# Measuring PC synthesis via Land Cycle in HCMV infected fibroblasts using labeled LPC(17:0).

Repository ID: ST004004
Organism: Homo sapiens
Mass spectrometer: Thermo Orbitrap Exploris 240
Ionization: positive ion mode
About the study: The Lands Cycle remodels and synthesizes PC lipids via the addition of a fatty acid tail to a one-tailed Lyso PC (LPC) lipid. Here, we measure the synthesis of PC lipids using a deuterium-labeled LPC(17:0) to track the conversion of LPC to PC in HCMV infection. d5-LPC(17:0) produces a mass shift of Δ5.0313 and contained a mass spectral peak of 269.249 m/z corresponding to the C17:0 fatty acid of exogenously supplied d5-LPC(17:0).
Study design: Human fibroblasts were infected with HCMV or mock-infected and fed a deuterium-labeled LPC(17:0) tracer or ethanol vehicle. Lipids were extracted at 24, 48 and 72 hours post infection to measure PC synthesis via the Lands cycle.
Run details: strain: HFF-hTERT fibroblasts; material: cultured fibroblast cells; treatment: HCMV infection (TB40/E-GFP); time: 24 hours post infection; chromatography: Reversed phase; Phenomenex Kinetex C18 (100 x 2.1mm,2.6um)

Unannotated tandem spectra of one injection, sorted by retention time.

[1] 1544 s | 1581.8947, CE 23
strong (>30%): 173.7095 202.0892 294.8626 341.7011 747.5124 879.5241 1043.0175 1124.9141 1579.3057

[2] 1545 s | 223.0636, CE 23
strong (>30%): 223.0641
medium (5-30%): 58.0660 115.1140

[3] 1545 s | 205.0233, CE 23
strong (>30%): 205.0230
medium (5-30%): 46.9282 88.9782 94.0847 109.0935 111.0835

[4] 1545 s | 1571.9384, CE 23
strong (>30%): 202.0777
medium (5-30%): 202.3567 202.8527 203.0832 241.8150 262.9961 647.7235 697.9365

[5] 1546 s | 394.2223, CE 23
strong (>30%): 202.0785
medium (5-30%): 55.1295 69.3568 156.7115 203.0823 219.6416 228.9654 247.3912

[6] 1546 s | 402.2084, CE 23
strong (>30%): 202.0775
medium (5-30%): 81.9554 146.9752 181.9308 211.7558 215.1268 222.8578

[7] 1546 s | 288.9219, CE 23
strong (>30%): 202.0773 220.9351
medium (5-30%): 155.9323 168.7961 196.0914 228.9685

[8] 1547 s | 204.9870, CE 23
strong (>30%): 202.0773 204.9869
medium (5-30%): 81.9223 88.9782 98.0522 203.0827

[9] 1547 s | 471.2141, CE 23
strong (>30%): 202.0778 228.9617 471.2141
medium (5-30%): 114.1181 137.9500 182.0213 214.7941

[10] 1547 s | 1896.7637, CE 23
strong (>30%): 202.0778
medium (5-30%): 195.5688 197.2899 283.8218 317.7751 324.4269 387.3318 703.5516 1409.0226 1564.5632

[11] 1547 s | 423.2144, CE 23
strong (>30%): 202.0781 423.2136
medium (5-30%): 204.1032 281.2527
weak (<5%): 169.1808

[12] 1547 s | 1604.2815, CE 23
strong (>30%): 202.0778 228.9698
medium (5-30%): 192.5903 301.4764 529.9982 1240.8221 1363.7267
